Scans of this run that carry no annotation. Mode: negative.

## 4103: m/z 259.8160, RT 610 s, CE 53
peak_mz <- c(208.260, 204.886, 158.445, 97.563, 94.151, 91.992, 83.262, 63.882, 63.674, 51.813)
rel <- c(816, 999, 797, 731, 855, 890, 735, 643, 681, 563)

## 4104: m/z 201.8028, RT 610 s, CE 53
peak_mz <- c(173.158, 132.927, 91.992, 80.034, 58.897)
rel <- c(404, 426, 999, 389, 379)

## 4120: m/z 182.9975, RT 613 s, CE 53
peak_mz <- c(112.987, 101.026, 80.966, 68.996)
rel <- c(248, 38, 42, 999)

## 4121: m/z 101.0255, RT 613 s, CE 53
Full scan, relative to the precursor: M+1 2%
peak_mz <- c(101.026, 91.991)
rel <- c(999, 505)

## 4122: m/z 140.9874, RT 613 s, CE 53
peak_mz <- c(123.426, 103.514, 101.219, 58.975, 52.149)
rel <- c(999, 643, 760, 636, 534)

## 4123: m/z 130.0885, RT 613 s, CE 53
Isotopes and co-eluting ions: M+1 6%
peak_mz <- c(130.089, 106.457, 85.046, 79.798, 61.747, 53.774, 50.605)
rel <- c(999, 519, 455, 446, 412, 365, 454)

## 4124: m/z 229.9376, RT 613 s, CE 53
peak_mz <- c(208.096, 114.958, 114.935, 112.987, 100.053, 97.932, 91.994, 91.989, 69.999, 68.996)
rel <- c(139, 134, 154, 221, 112, 350, 279, 303, 305, 999)

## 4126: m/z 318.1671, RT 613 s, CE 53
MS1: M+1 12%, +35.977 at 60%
peak_mz <- c(197.163, 187.885, 143.120, 103.887, 94.976, 91.994, 91.989)
rel <- c(372, 410, 999, 392, 405, 502, 957)

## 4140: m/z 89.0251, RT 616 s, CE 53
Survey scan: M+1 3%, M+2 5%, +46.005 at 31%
peak_mz <- c(89.025, 69.852, 63.268, 55.284, 54.612, 54.609, 53.925, 51.195)
rel <- c(999, 20, 18, 16, 16, 21, 19, 15)

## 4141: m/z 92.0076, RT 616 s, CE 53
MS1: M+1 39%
peak_mz <- c(77.899, 58.029, 53.982)
rel <- c(999, 919, 806)

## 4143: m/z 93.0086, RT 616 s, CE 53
peak_mz <- c(93.010, 78.114, 55.855)
rel <- c(999, 676, 647)

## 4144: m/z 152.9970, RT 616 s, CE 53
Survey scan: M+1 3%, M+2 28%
peak_mz <- c(152.997, 91.993, 78.959)
rel <- c(161, 31, 999)

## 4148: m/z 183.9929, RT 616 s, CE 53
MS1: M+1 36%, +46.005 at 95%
peak_mz <- c(136.840, 112.988, 102.028, 91.990, 80.966, 69.999, 68.996, 60.042)
rel <- c(168, 202, 178, 257, 194, 362, 999, 150)

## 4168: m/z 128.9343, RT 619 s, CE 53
peak_mz <- c(91.993, 91.988, 84.944, 75.608, 51.890)
rel <- c(999, 630, 891, 461, 324)

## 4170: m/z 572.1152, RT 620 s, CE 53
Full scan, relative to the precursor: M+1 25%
peak_mz <- c(572.120, 537.322, 447.921, 149.962, 134.049, 108.912, 107.038, 96.971, 92.026, 91.994, 91.988, 78.959)
rel <- c(172, 104, 110, 100, 797, 102, 424, 120, 187, 251, 262, 999)

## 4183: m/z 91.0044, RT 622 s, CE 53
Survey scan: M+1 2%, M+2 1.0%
peak_mz <- c(86.710, 80.550, 70.120, 69.816, 62.970, 59.043, 54.560, 51.877, 50.789)
rel <- c(999, 634, 598, 548, 642, 546, 578, 518, 589)

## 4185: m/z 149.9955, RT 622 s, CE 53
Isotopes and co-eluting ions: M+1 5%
peak_mz <- c(149.996, 106.006, 91.993, 70.012)
rel <- c(972, 860, 999, 738)

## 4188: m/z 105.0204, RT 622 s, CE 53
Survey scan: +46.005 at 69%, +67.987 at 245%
peak_mz <- c(105.021, 91.990, 72.993, 62.914, 59.014)
rel <- c(698, 480, 519, 120, 999)

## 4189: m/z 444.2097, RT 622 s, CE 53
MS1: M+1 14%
peak_mz <- c(444.211, 416.995, 138.137, 128.037, 127.978, 91.989, 91.096, 88.041)
rel <- c(999, 264, 290, 453, 269, 289, 268, 454)

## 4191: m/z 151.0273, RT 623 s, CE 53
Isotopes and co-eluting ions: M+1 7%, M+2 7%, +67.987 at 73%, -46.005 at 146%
peak_mz <- c(151.027, 126.447, 115.939, 108.022, 103.575, 94.851, 55.803, 50.536, 50.088)
rel <- c(999, 413, 301, 489, 331, 357, 302, 269, 272)

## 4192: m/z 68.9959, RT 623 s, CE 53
peak_mz <- c(61.806, 55.043)
rel <- c(900, 999)

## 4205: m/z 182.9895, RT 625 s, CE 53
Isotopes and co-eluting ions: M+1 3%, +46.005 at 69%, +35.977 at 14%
peak_mz <- c(112.987, 68.996)
rel <- c(235, 999)

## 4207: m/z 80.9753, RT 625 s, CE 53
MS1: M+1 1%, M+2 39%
peak_mz <- c(59.083, 53.149)
rel <- c(999, 944)

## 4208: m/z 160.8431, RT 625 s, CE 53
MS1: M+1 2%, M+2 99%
peak_mz <- c(160.843, 91.993, 90.117, 71.014, 63.000)
rel <- c(999, 32, 24, 26, 23)

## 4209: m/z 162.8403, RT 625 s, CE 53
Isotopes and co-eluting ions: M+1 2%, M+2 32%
peak_mz <- c(162.840, 148.494, 101.449)
rel <- c(999, 33, 30)

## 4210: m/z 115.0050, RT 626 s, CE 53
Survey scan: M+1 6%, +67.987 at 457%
peak_mz <- c(91.992, 89.409, 81.036, 72.294, 71.014, 52.743, 51.435)
rel <- c(484, 407, 463, 393, 999, 302, 354)

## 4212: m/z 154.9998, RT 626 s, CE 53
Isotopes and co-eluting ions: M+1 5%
peak_mz <- c(139.022, 91.992, 64.042, 55.019)
rel <- c(295, 834, 323, 999)

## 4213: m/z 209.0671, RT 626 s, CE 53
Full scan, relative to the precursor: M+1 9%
peak_mz <- c(205.833, 183.216, 173.813, 102.904, 79.909, 73.002)
rel <- c(999, 864, 949, 910, 775, 898)

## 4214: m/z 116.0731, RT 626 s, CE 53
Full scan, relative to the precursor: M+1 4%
peak_mz <- c(116.073, 113.918, 74.900, 70.047)
rel <- c(999, 539, 470, 541)

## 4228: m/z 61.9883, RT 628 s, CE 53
peak_mz <- c(61.988)
rel <- c(999)

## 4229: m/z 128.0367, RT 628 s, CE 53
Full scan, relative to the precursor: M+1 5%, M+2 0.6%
peak_mz <- c(128.037, 94.877, 91.990, 62.950)
rel <- c(999, 47, 144, 34)

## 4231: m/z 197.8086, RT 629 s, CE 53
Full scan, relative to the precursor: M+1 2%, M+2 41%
peak_mz <- c(197.809, 167.847, 162.841, 160.843, 150.049, 91.994, 91.989)
rel <- c(337, 117, 999, 411, 132, 155, 223)

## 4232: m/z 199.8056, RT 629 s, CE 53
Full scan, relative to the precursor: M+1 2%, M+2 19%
peak_mz <- c(199.806, 164.838, 162.841, 136.031, 91.993, 91.988, 60.967)
rel <- c(450, 952, 881, 415, 999, 633, 361)

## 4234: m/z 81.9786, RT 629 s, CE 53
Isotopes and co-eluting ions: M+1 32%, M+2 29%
peak_mz <- c(80.439, 54.176)
rel <- c(999, 993)

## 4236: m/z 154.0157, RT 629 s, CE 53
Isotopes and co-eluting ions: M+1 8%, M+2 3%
peak_mz <- c(154.016, 112.428, 95.974, 81.187, 68.663, 67.745, 67.534, 52.494)
rel <- c(999, 595, 607, 592, 516, 486, 538, 501)

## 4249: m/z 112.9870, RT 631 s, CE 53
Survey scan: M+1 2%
peak_mz <- c(112.988, 68.996)
rel <- c(34, 999)

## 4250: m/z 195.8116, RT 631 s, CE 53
peak_mz <- c(195.812, 160.843, 91.990, 83.087)
rel <- c(308, 999, 147, 81)

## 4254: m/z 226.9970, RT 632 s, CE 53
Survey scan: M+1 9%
peak_mz <- c(195.522, 112.990, 103.817, 75.407, 62.707, 62.167, 50.377)
rel <- c(874, 999, 721, 682, 667, 637, 619)

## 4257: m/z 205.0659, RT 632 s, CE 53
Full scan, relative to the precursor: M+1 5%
peak_mz <- c(205.067, 123.423, 122.311, 117.526, 113.784, 91.992, 60.803, 56.574)
rel <- c(367, 319, 322, 379, 400, 999, 332, 285)

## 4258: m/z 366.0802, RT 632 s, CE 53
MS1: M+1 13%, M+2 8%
peak_mz <- c(135.485, 107.339, 91.991, 66.354, 61.144, 61.141)
rel <- c(274, 301, 999, 273, 219, 219)

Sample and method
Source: Mus musculus
Instrument: Thermo Q Exactive Orbitrap
Study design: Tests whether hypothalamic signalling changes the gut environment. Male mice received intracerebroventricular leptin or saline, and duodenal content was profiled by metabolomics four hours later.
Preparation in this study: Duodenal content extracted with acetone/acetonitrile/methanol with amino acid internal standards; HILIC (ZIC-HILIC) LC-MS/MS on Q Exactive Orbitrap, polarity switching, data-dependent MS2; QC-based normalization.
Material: duodenum intestinal content
Time: 4 h after injection
Treatment: vehicle (saline)
Sample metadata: sample source: Intestinal content
Title: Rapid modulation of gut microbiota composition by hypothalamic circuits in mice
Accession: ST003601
